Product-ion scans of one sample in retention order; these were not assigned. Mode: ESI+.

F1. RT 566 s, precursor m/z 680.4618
166.929(99)
184.896(80)
186.997(378)
259.180(89)
267.005(85)
268.999(375)
270.011(81)
271.000(78)
299.130(105)
299.684(85)
350.997(136)
371.175(77)
383.136(100)
384.131(75)
428.812(81)
432.987(96)
439.201(458)
440.208(113)
495.269(1000)
496.268(160)
497.262(118)
497.299(121)
514.993(85)
521.171(78)
551.330(986)
552.337(401)
553.335(133)
585.524(81)
600.989(91)
607.388(569)
608.393(414)
609.405(78)
663.455(541)
664.465(345)
665.480(130)
678.471(77)

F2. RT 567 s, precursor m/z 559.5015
104.991(500)
151.965(521)
158.962(447)
172.988(457)
177.134(393)
184.887(393)
211.982(627)
223.074(479)
224.889(383)
225.068(457)
227.041(553)
228.985(766)
250.051(415)
267.889(415)
269.000(681)
291.887(447)
300.173(415)
301.066(447)
301.142(436)
347.170(383)
349.367(489)
371.173(1000)
371.882(372)
392.335(553)
397.048(564)
406.314(511)
407.333(415)
440.836(383)
441.868(542)
451.919(447)
478.992(521)
494.160(393)
510.854(617)
541.295(447)
557.450(426)
557.507(383)

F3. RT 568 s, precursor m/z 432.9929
44.999(76)
92.887(114)
104.889(100)
104.992(581)
137.962(90)
171.162(129)
179.226(79)
182.065(100)
184.893(269)
185.892(90)
186.883(138)
186.997(1000)
187.997(172)
189.004(55)
190.969(103)
196.987(79)
208.881(116)
209.220(85)
247.893(74)
251.125(57)
266.897(109)
268.837(83)
269.003(288)
270.997(74)
283.272(94)
290.899(65)
291.887(96)
299.079(107)
303.175(85)
339.345(96)
340.346(74)
342.793(65)
374.133(76)
408.023(65)
431.257(81)
431.360(59)

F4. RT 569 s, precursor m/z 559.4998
81.002(750)
104.988(625)
148.005(486)
163.014(514)
166.090(958)
172.980(514)
182.183(708)
184.888(570)
186.997(667)
188.005(556)
188.969(667)
225.071(500)
228.983(1000)
252.877(583)
253.979(653)
266.898(875)
267.886(514)
280.267(556)
281.070(542)
313.708(583)
348.899(639)
350.971(556)
371.161(847)
371.188(820)
372.172(486)
393.005(583)
393.270(570)
432.365(486)
447.295(528)
503.305(542)
518.778(528)
519.747(611)
519.792(556)
557.033(653)
557.426(486)
557.488(486)

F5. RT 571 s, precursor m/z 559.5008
132.050(585)
172.978(679)
185.914(547)
186.997(1000)
208.991(660)
225.068(793)
228.985(472)
252.937(566)
266.911(849)
268.988(755)
282.837(566)
291.177(962)
294.008(811)
297.098(849)
308.297(774)
315.065(944)
315.113(604)
316.974(453)
358.097(510)
373.096(585)
376.113(566)
393.100(642)
396.256(642)
399.942(717)
407.004(660)
448.140(679)
449.273(868)
471.269(906)
473.338(736)
515.445(396)
521.240(528)
539.734(415)
545.115(887)
556.489(415)
557.501(717)
557.535(547)

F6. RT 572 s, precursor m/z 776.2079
207.037(150)
223.068(165)
225.048(189)
228.989(131)
268.000(122)
268.999(173)
281.056(450)
281.087(118)
283.067(105)
287.009(96)
297.086(218)
299.065(583)
299.117(92)
331.392(96)
341.016(178)
355.070(1000)
356.076(197)
357.073(161)
359.026(143)
360.034(101)
361.020(137)
362.039(124)
371.101(448)
372.104(154)
373.087(96)
373.097(143)
415.037(178)
418.062(105)
429.092(233)
430.102(156)
432.999(135)
442.061(105)
445.126(169)
446.120(116)
610.882(103)
650.458(137)

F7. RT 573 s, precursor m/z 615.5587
104.990(646)
130.158(391)
131.067(445)
208.034(400)
223.086(509)
251.137(464)
251.992(445)
255.051(400)
266.891(554)
267.005(509)
268.994(600)
271.970(454)
273.928(391)
283.278(400)
283.301(400)
284.283(473)
289.007(491)
300.832(427)
301.056(445)
307.327(427)
307.888(427)
311.279(500)
313.310(473)
327.156(445)
346.974(418)
348.886(409)
356.082(436)
357.075(1000)
358.081(509)
359.078(500)
368.964(427)
371.158(436)
510.090(509)
535.206(509)
571.363(427)
613.444(409)

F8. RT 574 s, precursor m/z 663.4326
61.979(91)
104.990(91)
171.201(89)
172.993(105)
184.889(113)
186.995(207)
187.016(153)
187.098(91)
189.970(91)
221.129(119)
228.984(298)
250.020(107)
269.002(312)
270.005(101)
285.813(91)
311.299(253)
344.212(99)
347.807(105)
348.889(101)
349.300(117)
383.139(147)
391.398(125)
439.188(145)
439.202(91)
439.212(149)
440.211(113)
495.275(406)
496.271(153)
505.063(113)
537.116(121)
551.328(203)
552.331(247)
607.384(135)
609.408(137)
622.015(99)
661.487(1000)

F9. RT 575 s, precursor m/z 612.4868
104.995(232)
129.988(345)
133.087(524)
149.047(276)
150.042(228)
153.994(256)
158.075(252)
177.122(411)
190.782(358)
225.046(260)
226.885(232)
228.996(415)
232.149(252)
268.002(305)
268.995(435)
281.297(366)
282.281(537)
283.287(557)
285.007(325)
287.008(293)
299.067(276)
299.304(480)
308.872(244)
309.373(236)
310.313(1000)
311.316(545)
327.339(305)
355.071(898)
356.070(589)
357.350(236)
371.090(236)
418.995(281)
470.368(236)
565.572(577)
566.564(362)
610.415(232)

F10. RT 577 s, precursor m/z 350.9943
80.927(110)
84.966(79)
104.992(980)
105.993(88)
106.993(75)
129.983(83)
175.029(75)
184.890(1000)
184.972(90)
185.883(136)
185.919(55)
185.985(105)
186.895(185)
186.997(514)
187.999(145)
197.108(101)
205.000(101)
219.171(103)
223.139(83)
223.921(77)
269.001(105)
270.014(132)
295.134(70)
296.215(66)
327.037(97)
349.186(108)
349.286(81)

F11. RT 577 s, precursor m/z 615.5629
104.989(483)
149.042(505)
184.886(780)
187.002(472)
189.007(560)
221.085(483)
224.108(626)
224.889(483)
226.886(813)
226.999(461)
227.199(1000)
227.875(494)
228.989(527)
239.102(450)
240.148(703)
262.968(582)
272.219(505)
282.284(450)
286.012(659)
308.885(670)
309.271(450)
309.890(538)
311.317(604)
311.348(637)
344.891(483)
357.073(527)
371.186(461)
373.122(604)
385.198(571)
386.945(461)
396.687(472)
560.515(461)
566.544(472)
575.005(527)
612.525(461)
613.561(857)

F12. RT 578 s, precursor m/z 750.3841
114.959(65)
117.037(73)
184.885(72)
185.161(70)
191.137(65)
227.200(117)
236.994(72)
268.998(104)
284.823(80)
321.076(77)
346.789(72)
348.899(132)
348.984(77)
353.023(65)
356.082(82)
369.811(68)
390.914(75)
391.898(72)
432.844(70)
446.109(90)
472.884(70)
482.978(75)
487.179(72)
553.354(72)
555.260(68)
602.457(72)
632.424(83)
652.555(77)
653.292(75)
695.349(77)
709.381(1000)
710.387(527)
710.472(99)
711.380(688)
712.373(264)
713.428(68)

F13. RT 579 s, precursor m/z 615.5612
92.038(422)
109.104(588)
110.996(402)
133.089(500)
147.063(618)
184.892(598)
184.985(392)
186.998(1000)
198.999(500)
221.133(530)
227.203(451)
227.871(598)
228.995(490)
237.086(510)
255.238(392)
266.890(588)
266.937(539)
269.006(804)
283.040(422)
284.296(530)
284.816(539)
287.184(392)
289.101(441)
300.070(431)
324.850(402)
343.984(480)
346.780(431)
357.076(441)
357.145(402)
369.987(520)
375.088(451)
399.191(402)
463.136(500)
487.284(451)
488.989(520)
566.553(431)

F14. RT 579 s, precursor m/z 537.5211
104.994(163)
146.984(104)
164.924(150)
169.102(153)
184.886(142)
187.002(210)
207.037(106)
211.997(150)
224.889(125)
236.991(109)
239.093(155)
240.208(161)
253.985(150)
268.903(109)
269.000(104)
281.257(134)
282.279(1000)
283.258(120)
284.286(136)
287.956(142)
291.888(134)
293.997(270)
299.052(120)
300.315(109)
310.317(172)
311.840(114)
327.202(120)
343.073(114)
359.222(109)
371.162(106)
372.166(131)
409.125(142)
443.191(120)
459.928(123)
465.266(112)
534.447(112)

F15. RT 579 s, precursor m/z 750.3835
104.989(55)
133.087(72)
184.890(70)
186.989(63)
187.013(59)
227.209(77)
253.982(81)
257.081(59)
259.949(72)
266.892(107)
268.998(153)
270.025(55)
282.953(69)
289.230(58)
293.176(67)
315.072(65)
315.853(70)
354.051(58)
373.906(73)
381.310(62)
398.893(58)
434.953(62)
442.304(61)
500.992(67)
563.788(62)
588.487(67)
653.305(61)
695.310(62)
695.378(66)
709.311(63)
709.382(1000)
709.530(55)
710.381(625)
711.383(554)
712.394(259)
713.390(73)

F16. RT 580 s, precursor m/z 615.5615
100.074(341)
104.995(380)
129.988(303)
140.162(295)
163.993(318)
184.892(310)
187.001(1000)
204.977(349)
205.963(341)
227.208(644)
255.226(318)
266.892(380)
267.880(674)
280.014(318)
282.060(419)
283.283(674)
284.266(395)
291.881(403)
301.322(310)
307.306(341)
310.350(295)
327.343(310)
329.331(318)
344.877(326)
348.915(380)
355.073(364)
363.024(442)
371.165(419)
429.789(310)
448.861(395)
453.376(318)
472.885(364)
531.331(318)
540.302(326)
569.397(303)
598.618(349)

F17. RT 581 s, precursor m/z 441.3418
104.996(1000)
114.878(628)
137.058(551)
162.915(397)
184.889(526)
205.162(577)
210.985(436)
223.053(372)
235.216(474)
254.984(397)
257.008(308)
261.130(590)
269.075(526)
293.203(436)
310.304(436)
317.176(487)
321.312(436)
346.800(321)
357.157(449)
358.174(474)
375.165(385)
383.094(372)
385.186(500)
385.769(436)
394.745(346)
399.183(436)
424.462(526)
427.146(487)

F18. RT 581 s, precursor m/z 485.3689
66.012(314)
104.993(559)
107.964(353)
120.066(382)
125.990(451)
129.990(686)
160.079(451)
162.917(343)
169.074(441)
169.983(588)
172.983(432)
180.961(372)
184.896(1000)
185.153(510)
187.000(500)
199.047(382)
212.994(372)
227.194(382)
237.987(382)
242.843(343)
248.895(451)
255.003(539)
269.865(314)
311.117(432)
318.985(382)
323.150(461)
342.941(353)
369.165(314)
400.304(402)
401.144(412)
406.334(333)
407.221(324)
461.353(402)
465.045(451)
466.046(353)
475.044(412)

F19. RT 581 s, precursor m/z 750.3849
106.967(61)
177.121(89)
228.974(60)
229.002(49)
231.198(50)
266.164(56)
269.007(60)
274.175(78)
284.927(48)
297.235(60)
374.968(57)
385.173(57)
389.229(46)
420.942(49)
442.780(50)
469.784(57)
520.822(48)
567.699(52)
587.537(56)
588.569(56)
601.994(56)
617.352(76)
619.241(50)
626.656(48)
669.241(56)
680.576(46)
693.343(48)
693.387(54)
709.379(1000)
709.520(50)
710.384(484)
710.484(72)
711.378(493)
711.506(91)
712.384(151)
713.373(53)

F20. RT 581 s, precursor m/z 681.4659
104.991(72)
184.886(150)
186.996(66)
244.954(81)
267.902(79)
269.006(227)
296.115(65)
338.261(72)
346.779(66)
347.878(69)
363.107(65)
384.134(124)
385.191(106)
386.210(73)
439.205(121)
440.216(83)
492.169(73)
495.268(1000)
496.270(191)
525.042(69)
551.330(910)
552.332(758)
553.346(97)
553.485(68)
589.037(86)
599.070(75)
607.394(990)
607.463(133)
608.403(362)
609.400(114)
636.326(69)
663.451(811)
664.460(643)
665.455(260)
665.490(109)
666.482(97)

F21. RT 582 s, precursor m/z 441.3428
104.989(900)
140.054(700)
172.986(740)
175.016(700)
184.866(620)
184.901(900)
219.094(800)
229.207(860)
243.126(740)
257.235(820)
280.121(900)
291.039(540)
297.877(520)
325.059(680)
331.367(940)
335.383(660)
355.280(620)
357.148(840)
357.191(600)
359.193(660)
371.155(720)
380.310(980)
381.361(940)
385.095(760)
385.153(1000)
386.204(660)
387.169(680)
399.188(900)
401.188(720)
412.362(600)
439.365(520)
439.415(500)

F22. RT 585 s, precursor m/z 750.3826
184.928(87)
187.000(67)
188.097(82)
232.136(82)
251.140(80)
255.976(75)
266.904(70)
269.004(73)
294.007(82)
311.307(85)
314.991(75)
333.186(123)
364.218(80)
366.815(68)
383.184(72)
385.207(75)
409.334(67)
418.990(78)
421.309(80)
432.993(85)
455.202(73)
485.460(68)
507.139(70)
578.501(116)
648.994(70)
685.442(82)
693.359(85)
709.058(80)
709.383(1000)
710.385(754)
711.381(975)
711.480(123)
712.376(178)
712.501(110)
730.961(78)
747.530(78)

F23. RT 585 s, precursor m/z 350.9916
56.927(73)
75.000(77)
87.922(75)
92.877(82)
104.992(1000)
105.023(98)
105.998(86)
106.995(66)
135.005(72)
161.022(98)
182.895(58)
184.892(483)
184.990(65)
185.894(91)
186.998(900)
190.126(65)
190.999(68)
197.963(49)
202.895(42)
204.112(91)
205.002(45)
206.114(59)
220.178(87)
262.865(65)
266.907(87)
268.999(417)
271.003(70)
277.249(73)
292.118(92)
336.154(77)
349.194(87)
349.270(68)

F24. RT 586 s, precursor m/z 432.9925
104.903(73)
104.992(1000)
105.994(47)
106.919(43)
128.947(93)
152.950(78)
161.017(82)
180.103(67)
184.893(521)
184.928(67)
185.892(179)
186.889(97)
186.997(843)
187.062(80)
187.994(39)
188.027(69)
201.052(60)
221.144(86)
266.891(101)
267.903(45)
269.003(101)
269.993(75)
273.145(60)
289.165(65)
308.894(45)
321.144(45)
339.378(71)
349.185(91)
374.256(69)
430.295(97)
430.362(88)
430.424(56)
431.280(91)
431.315(91)

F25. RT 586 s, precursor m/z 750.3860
115.115(60)
186.997(44)
244.961(57)
266.898(46)
282.191(50)
294.690(62)
318.981(52)
385.188(58)
419.853(46)
421.048(56)
428.787(52)
429.286(52)
444.716(48)
449.868(48)
473.681(55)
495.001(52)
502.894(66)
514.037(49)
587.089(54)
650.657(50)
653.328(51)
656.300(49)
685.458(48)
693.355(46)
703.541(46)
708.444(45)
709.383(1000)
710.389(571)
711.377(374)
711.544(70)
712.378(241)
713.393(93)
747.550(52)
748.469(56)
748.523(61)
748.654(50)

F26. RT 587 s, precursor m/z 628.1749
147.068(52)
149.047(77)
151.041(42)
167.058(66)
207.037(132)
208.035(79)
223.066(495)
224.067(156)
225.047(250)
226.048(81)
266.998(320)
267.998(87)
281.054(295)
282.052(80)
283.055(99)
285.013(296)
286.013(131)
287.011(67)
297.083(105)
299.065(300)
300.062(68)
342.025(56)
343.019(75)
355.073(1000)
356.074(284)
357.071(297)
358.066(85)
359.029(180)
360.038(48)
361.028(50)
371.103(172)
372.102(73)
373.101(55)
429.087(128)
430.095(63)
445.116(56)

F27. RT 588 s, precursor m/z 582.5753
104.990(52)
105.990(41)
155.010(38)
186.996(63)
214.197(43)
217.857(38)
232.009(39)
254.997(37)
255.998(39)
269.002(83)
279.289(40)
280.264(40)
281.298(180)
282.281(1000)
283.282(200)
283.824(37)
284.291(57)
299.308(592)
300.310(113)
309.321(39)
310.326(41)
312.132(38)
318.988(44)
328.340(40)
366.827(57)
422.261(46)
487.280(47)
490.296(48)
499.320(42)
507.211(40)
535.521(56)
537.537(130)
538.547(85)
538.799(44)
539.564(39)
563.571(40)

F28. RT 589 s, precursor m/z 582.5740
50.043(35)
104.993(34)
172.983(32)
187.000(107)
191.186(41)
192.009(35)
199.134(32)
252.172(32)
254.244(42)
268.996(64)
270.006(36)
279.256(43)
280.284(49)
281.296(501)
282.281(1000)
283.181(32)
283.284(397)
283.345(36)
298.825(33)
299.308(541)
300.308(182)
310.316(43)
312.304(35)
323.343(36)
336.990(32)
357.871(37)
365.339(32)
418.982(40)
430.085(34)
441.338(34)
519.533(49)
535.539(67)
537.538(253)
538.547(182)
547.495(36)
563.533(34)

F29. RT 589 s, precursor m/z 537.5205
104.993(38)
145.969(28)
149.043(32)
172.116(28)
184.892(41)
187.001(28)
197.997(30)
199.177(33)
211.992(27)
224.130(28)
227.180(29)
266.922(31)
268.998(37)
280.265(28)
281.298(165)
281.809(26)
282.282(1000)
283.289(195)
283.335(45)
284.289(49)
293.996(33)
299.309(336)
300.312(83)
309.333(26)
311.329(38)
327.398(30)
328.248(27)
371.163(56)
375.251(26)
386.172(29)
421.234(26)
431.131(28)
434.267(28)
468.572(32)
481.343(26)
489.418(28)

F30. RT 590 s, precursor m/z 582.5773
80.902(24)
104.993(21)
169.199(20)
184.887(26)
186.998(61)
208.822(24)
213.131(21)
254.252(24)
254.992(40)
266.899(28)
268.994(23)
271.286(25)
281.299(227)
281.949(20)
282.236(20)
282.283(1000)
283.287(262)
284.287(39)
299.310(337)
300.315(71)
309.326(23)
310.307(32)
315.370(20)
325.835(21)
327.348(27)
376.088(21)
419.228(24)
421.236(21)
519.524(37)
534.362(28)
537.543(195)
538.543(54)
539.534(57)

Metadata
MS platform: impact
Study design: Marine sea surface water and sea spray aerosol samples were collected over a period of weeks in a mesocosm-type study (CAICE). Surface water was extracted on C18 or carbon (CARB) solid-phase filters and compared with aerosol samples by LC-MS.
Method: injection 20 uL
Extract: C18 solid-phase filter
Material: sea surface water
Study: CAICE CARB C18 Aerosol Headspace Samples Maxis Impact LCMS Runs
